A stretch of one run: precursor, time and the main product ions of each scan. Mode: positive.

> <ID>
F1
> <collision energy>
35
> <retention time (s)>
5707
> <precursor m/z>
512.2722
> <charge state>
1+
m/e,Relative (%)
495.558,100
395.259,52
482.894,46
453.815,22
336.762,18
160.922,17
444.178,16
217.222,15
262.822,13
477.662,13
END

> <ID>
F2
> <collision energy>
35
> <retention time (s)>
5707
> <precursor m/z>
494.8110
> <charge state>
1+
m/e,Relative (%)
453.830,100
477.540,6
476.555,4
471.021,4
463.317,3
END

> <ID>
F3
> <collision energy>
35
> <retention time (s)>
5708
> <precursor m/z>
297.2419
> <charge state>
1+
m/e,Relative (%)
279.195,100
239.160,12
196.977,8
261.205,3
221.263,3
END

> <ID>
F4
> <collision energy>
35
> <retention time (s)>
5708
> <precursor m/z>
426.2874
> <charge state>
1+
m/e,Relative (%)
408.107,100
407.356,56
409.197,32
281.228,24
373.242,22
339.393,21
384.866,17
390.164,16
138.993,12
168.887,11
END

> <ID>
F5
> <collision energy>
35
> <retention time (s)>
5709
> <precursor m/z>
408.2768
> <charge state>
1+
m/e,Relative (%)
390.235,100
359.048,83
318.911,32
132.898,21
296.180,18
391.222,16
357.188,15
373.267,15
337.297,12
197.048,10
END

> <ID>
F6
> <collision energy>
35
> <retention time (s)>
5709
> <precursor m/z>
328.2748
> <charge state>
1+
m/e,Relative (%)
310.205,100
297.168,22
279.093,14
311.221,8
250.317,8
228.194,5
213.995,5
282.194,4
292.341,3
END

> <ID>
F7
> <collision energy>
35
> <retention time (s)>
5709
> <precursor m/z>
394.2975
m/e,Relative (%)
375.986,100
235.254,44
349.711,34
345.032,29
285.786,26
365.932,25
149.073,20
341.694,19
302.981,18
309.935,16
END

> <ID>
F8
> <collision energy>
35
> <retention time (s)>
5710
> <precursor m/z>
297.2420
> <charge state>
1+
m/e,Relative (%)
279.141,100
239.231,11
196.973,7
END

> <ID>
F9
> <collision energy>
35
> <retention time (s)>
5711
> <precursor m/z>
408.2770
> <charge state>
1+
m/e,Relative (%)
390.335,100
359.083,19
341.124,16
373.457,14
363.848,13
372.681,13
362.677,13
297.171,11
250.104,10
318.931,10
END

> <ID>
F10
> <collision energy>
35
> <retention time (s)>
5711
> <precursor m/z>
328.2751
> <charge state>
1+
m/e,Relative (%)
310.234,100
297.150,18
279.149,15
214.138,5
250.190,5
311.147,4
END

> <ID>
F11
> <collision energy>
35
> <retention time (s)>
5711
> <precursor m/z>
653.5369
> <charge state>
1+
m/e,Relative (%)
635.748,100
635.140,29
599.609,9
389.422,8
625.813,7
439.417,6
609.395,5
443.823,5
319.076,5
582.378,5
END

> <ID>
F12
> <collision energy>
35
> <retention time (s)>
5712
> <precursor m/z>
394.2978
m/e,Relative (%)
376.060,100
299.064,87
378.974,82
311.150,68
359.041,52
133.151,32
341.291,29
339.149,26
377.130,24
315.971,16
END

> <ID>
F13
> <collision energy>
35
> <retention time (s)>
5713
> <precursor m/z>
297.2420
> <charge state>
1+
m/e,Relative (%)
279.134,100
239.223,15
197.028,7
221.258,5
170.999,3
END

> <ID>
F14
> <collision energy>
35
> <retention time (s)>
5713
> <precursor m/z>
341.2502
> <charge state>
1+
m/e,Relative (%)
323.292,100
169.142,8
211.130,8
143.084,7
173.049,5
223.239,5
299.370,4
186.906,4
120.914,3
135.097,3
END

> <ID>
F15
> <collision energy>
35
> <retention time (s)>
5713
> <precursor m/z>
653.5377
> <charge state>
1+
m/e,Relative (%)
635.560,100
265.300,9
341.194,8
403.455,8
401.222,7
425.281,6
530.653,5
443.381,5
591.497,4
590.085,4
END

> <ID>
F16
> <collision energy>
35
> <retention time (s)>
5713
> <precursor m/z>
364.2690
m/e,Relative (%)
346.246,100
319.099,40
314.914,30
272.974,29
347.011,26
320.901,19
296.942,17
153.122,16
301.041,16
332.822,14
END

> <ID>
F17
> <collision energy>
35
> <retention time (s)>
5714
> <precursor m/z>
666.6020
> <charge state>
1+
m/e,Relative (%)
399.374,100
419.178,42
292.101,22
638.615,20
END

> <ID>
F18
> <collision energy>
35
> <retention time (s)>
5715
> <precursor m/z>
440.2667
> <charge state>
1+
m/e,Relative (%)
421.990,100
398.397,33
312.291,28
353.323,27
404.909,26
425.433,21
386.825,21
399.217,20
355.239,19
233.139,18
END

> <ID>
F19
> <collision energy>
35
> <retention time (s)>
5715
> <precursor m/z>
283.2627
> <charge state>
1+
m/e,Relative (%)
265.186,100
247.252,68
135.084,14
149.073,13
225.018,11
163.091,9
177.099,9
262.739,7
242.048,7
239.083,6
END

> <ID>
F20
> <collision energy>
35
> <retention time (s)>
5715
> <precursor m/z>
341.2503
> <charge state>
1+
m/e,Relative (%)
323.303,100
183.139,12
299.148,11
173.071,8
285.075,5
175.146,5
295.358,5
168.890,5
305.367,5
279.199,4
END

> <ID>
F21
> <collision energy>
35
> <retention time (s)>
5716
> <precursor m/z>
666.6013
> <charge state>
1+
m/e,Relative (%)
545.378,100
499.304,88
334.165,82
524.378,78
623.527,71
542.609,68
336.388,62
389.148,60
648.238,59
401.882,59
END

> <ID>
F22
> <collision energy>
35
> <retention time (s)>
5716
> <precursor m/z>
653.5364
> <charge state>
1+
m/e,Relative (%)
635.822,100
635.218,49
403.461,22
611.970,16
443.495,16
265.193,10
617.877,9
471.565,9
547.297,9
636.634,8
END

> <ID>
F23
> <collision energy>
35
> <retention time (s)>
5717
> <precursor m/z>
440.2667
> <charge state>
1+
m/e,Relative (%)
422.054,100
423.429,36
144.998,23
227.285,18
171.023,15
175.169,14
130.929,13
357.740,13
255.186,12
373.225,11
END

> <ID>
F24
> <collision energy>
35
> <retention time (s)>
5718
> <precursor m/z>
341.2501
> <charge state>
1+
m/e,Relative (%)
323.360,100
211.243,28
295.004,16
257.263,12
143.032,11
255.188,11
331.961,10
208.980,10
122.920,10
169.185,9
END

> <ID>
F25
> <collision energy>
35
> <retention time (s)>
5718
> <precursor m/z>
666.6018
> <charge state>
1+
m/e,Relative (%)
648.376,100
326.229,85
613.283,56
454.073,50
393.271,45
413.248,44
579.763,41
621.113,38
296.039,36
573.720,35
END

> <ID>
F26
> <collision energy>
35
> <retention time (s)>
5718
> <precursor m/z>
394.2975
m/e,Relative (%)
376.259,100
363.086,72
320.209,64
194.001,62
353.418,50
279.201,49
282.170,45
345.231,44
265.126,38
295.880,34
END

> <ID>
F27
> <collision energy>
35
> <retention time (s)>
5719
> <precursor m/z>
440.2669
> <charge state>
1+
m/e,Relative (%)
421.880,100
365.842,19
353.300,17
405.104,13
423.369,13
281.248,11
422.708,11
186.974,10
233.108,9
204.112,8
END

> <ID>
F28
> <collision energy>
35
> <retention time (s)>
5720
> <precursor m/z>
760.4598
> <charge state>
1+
m/e,Relative (%)
743.429,100
742.749,90
639.407,68
416.936,27
447.030,24
619.480,24
668.014,21
655.308,19
548.809,16
372.873,14
END

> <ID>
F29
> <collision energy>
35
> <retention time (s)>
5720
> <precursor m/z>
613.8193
m/e,Relative (%)
596.366,100
355.918,99
358.195,57
357.242,45
372.933,40
595.413,31
569.409,20
324.138,17
380.203,17
284.009,16
END

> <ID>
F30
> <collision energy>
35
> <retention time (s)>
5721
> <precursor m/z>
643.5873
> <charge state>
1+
m/e,Relative (%)
421.198,100
376.391,69
626.588,53
415.395,51
615.275,47
612.429,45
563.848,42
527.508,32
575.159,29
373.093,24
END

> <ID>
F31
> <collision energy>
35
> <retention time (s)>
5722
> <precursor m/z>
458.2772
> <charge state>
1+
m/e,Relative (%)
441.282,100
439.226,52
178.226,41
393.357,39
327.988,34
290.143,23
417.056,23
422.043,22
439.976,21
335.768,6
END

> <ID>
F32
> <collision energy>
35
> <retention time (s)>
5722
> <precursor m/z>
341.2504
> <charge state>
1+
m/e,Relative (%)
325.197,100
283.042,4
136.888,4
END

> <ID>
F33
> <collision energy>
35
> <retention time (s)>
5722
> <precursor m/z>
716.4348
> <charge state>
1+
m/e,Relative (%)
699.404,100
595.233,23
375.361,9
611.304,5
489.186,4
655.337,4
570.706,3
417.046,3
END

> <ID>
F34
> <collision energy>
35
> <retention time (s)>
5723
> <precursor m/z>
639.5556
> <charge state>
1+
m/e,Relative (%)
621.605,100
389.293,57
611.576,51
317.261,33
386.970,28
371.251,19
406.742,18
535.310,18
279.965,15
522.296,14
END

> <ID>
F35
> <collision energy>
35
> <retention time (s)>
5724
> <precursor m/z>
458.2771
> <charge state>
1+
m/e,Relative (%)
441.284,100
439.784,44
440.426,41
401.395,25
427.272,24
405.446,23
371.430,23
393.983,16
397.180,14
373.165,13
END

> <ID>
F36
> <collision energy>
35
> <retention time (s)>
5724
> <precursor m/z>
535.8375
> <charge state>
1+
m/e,Relative (%)
494.080,100
284.958,69
271.094,60
253.029,57
324.388,52
483.894,47
518.206,43
517.475,36
405.487,34
462.212,34
END

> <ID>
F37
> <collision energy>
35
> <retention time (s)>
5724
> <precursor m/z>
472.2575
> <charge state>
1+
m/e,Relative (%)
454.106,100
357.104,42
431.091,32
309.769,31
425.992,27
398.490,26
223.173,25
177.047,22
216.130,20
385.237,17
END

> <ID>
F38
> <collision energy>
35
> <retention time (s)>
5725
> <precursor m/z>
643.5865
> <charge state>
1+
m/e,Relative (%)
625.752,100
411.433,32
612.794,24
489.211,22
606.877,21
549.309,20
585.542,20
558.138,17
461.419,16
548.335,15
END

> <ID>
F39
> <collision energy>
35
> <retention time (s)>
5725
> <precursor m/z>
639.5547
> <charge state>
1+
m/e,Relative (%)
621.479,100
389.434,47
387.159,40
388.794,35
583.597,30
369.329,19
401.312,19
371.042,16
568.646,15
390.961,14
END

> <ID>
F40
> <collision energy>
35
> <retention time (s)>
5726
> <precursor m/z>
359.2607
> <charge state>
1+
m/e,Relative (%)
341.295,100
251.206,33
265.268,8
247.159,7
END

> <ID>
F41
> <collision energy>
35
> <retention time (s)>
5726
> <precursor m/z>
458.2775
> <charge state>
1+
m/e,Relative (%)
440.201,100
441.331,68
439.290,48
409.243,35
205.036,27
427.251,19
207.241,18
429.465,17
281.042,14
373.104,13
END

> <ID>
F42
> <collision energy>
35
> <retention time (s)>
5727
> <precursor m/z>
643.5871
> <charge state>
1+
m/e,Relative (%)
624.988,100
625.750,92
513.466,48
336.699,47
608.329,44
485.464,44
438.722,39
569.442,33
549.276,30
588.689,30
END

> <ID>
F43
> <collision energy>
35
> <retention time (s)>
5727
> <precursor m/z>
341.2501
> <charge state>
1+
m/e,Relative (%)
325.365,100
249.279,5
137.059,4
334.111,4
END

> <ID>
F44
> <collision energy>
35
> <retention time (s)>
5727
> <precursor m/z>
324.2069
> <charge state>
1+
m/e,Relative (%)
268.133,100
END

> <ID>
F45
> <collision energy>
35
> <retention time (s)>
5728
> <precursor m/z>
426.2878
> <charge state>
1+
m/e,Relative (%)
408.345,100
281.224,58
409.309,47
339.361,32
376.971,21
390.915,16
343.005,16
215.846,13
299.246,12
193.240,12
END

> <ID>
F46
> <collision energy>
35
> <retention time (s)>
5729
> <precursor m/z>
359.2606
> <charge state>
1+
m/e,Relative (%)
341.264,100
251.166,32
265.242,12
END

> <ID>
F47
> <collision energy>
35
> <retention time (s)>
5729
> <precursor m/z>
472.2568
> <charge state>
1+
m/e,Relative (%)
454.138,100
423.400,40
436.462,27
183.063,17
405.417,14
455.970,12
272.916,11
440.104,11
299.344,10
246.063,10
END

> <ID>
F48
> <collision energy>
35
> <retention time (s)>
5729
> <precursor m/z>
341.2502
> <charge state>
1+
m/e,Relative (%)
325.201,100
307.257,12
297.153,9
301.361,5
199.193,3
END

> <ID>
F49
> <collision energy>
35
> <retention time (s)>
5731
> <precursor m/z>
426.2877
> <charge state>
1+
m/e,Relative (%)
408.130,100
389.677,21
315.233,19
281.265,12
381.265,10
357.423,9
283.160,9
395.993,9
270.287,7
263.092,6
END

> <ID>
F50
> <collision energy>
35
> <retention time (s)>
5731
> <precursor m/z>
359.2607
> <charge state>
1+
m/e,Relative (%)
341.339,100
251.223,32
265.315,14
247.190,5
END

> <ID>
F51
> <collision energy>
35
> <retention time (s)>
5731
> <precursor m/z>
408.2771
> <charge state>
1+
m/e,Relative (%)
390.272,100
318.775,31
359.384,22
341.073,20
341.686,12
391.358,12
327.016,12
287.199,10
203.242,10
373.205,10
END

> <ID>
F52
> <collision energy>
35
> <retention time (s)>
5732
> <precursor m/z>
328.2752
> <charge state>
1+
m/e,Relative (%)
310.329,100
279.243,35
296.790,21
282.260,8
228.056,7
169.824,5
149.088,5
293.191,5
143.072,5
266.282,4
END

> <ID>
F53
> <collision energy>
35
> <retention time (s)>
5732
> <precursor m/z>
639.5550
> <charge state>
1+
m/e,Relative (%)
621.469,100
389.338,50
622.631,35
611.288,35
407.159,27
617.561,22
523.764,20
467.554,18
535.646,15
605.224,13
END

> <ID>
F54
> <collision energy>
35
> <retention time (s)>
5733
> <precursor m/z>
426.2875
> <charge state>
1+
m/e,Relative (%)
408.177,100
396.101,28
325.063,24
409.336,17
280.923,16
322.015,15
398.352,13
141.066,13
356.204,11
390.753,10
END

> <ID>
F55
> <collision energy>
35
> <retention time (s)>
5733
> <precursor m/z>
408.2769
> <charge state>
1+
m/e,Relative (%)
341.137,100
359.332,95
377.123,67
323.063,61
355.387,46
214.089,44
392.408,35
344.972,27
271.176,26
286.736,25
END

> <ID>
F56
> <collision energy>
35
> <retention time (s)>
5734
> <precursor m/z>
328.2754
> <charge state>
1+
m/e,Relative (%)
310.202,100
279.181,31
297.025,29
214.086,6
232.113,5
254.190,4
242.192,3
194.146,3
END

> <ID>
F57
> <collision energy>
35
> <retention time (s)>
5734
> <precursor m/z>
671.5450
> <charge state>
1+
m/e,Relative (%)
653.591,100
417.329,23
567.456,23
403.414,17
419.040,13
439.291,11
552.341,11
629.417,8
455.177,7
481.659,7
END

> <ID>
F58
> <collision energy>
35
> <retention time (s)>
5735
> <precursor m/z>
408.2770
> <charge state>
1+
m/e,Relative (%)
359.182,100
390.393,92
391.316,31
389.682,31
281.156,29
265.040,27
251.143,21
341.168,19
247.296,18
253.295,16
END

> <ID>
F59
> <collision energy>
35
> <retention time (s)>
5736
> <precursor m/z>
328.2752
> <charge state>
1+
m/e,Relative (%)
310.181,100
297.136,27
279.049,17
292.250,5
144.936,4
241.087,4
END

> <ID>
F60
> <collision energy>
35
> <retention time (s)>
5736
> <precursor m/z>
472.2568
m/e,Relative (%)
454.074,100
426.122,36
443.667,26
441.331,24
454.840,23
419.053,20
431.317,19
263.255,17
423.387,15
158.888,14
END

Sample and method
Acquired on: LTQ-FT (Thermo Fisher Scientific)
Run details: a blank or control run
Project: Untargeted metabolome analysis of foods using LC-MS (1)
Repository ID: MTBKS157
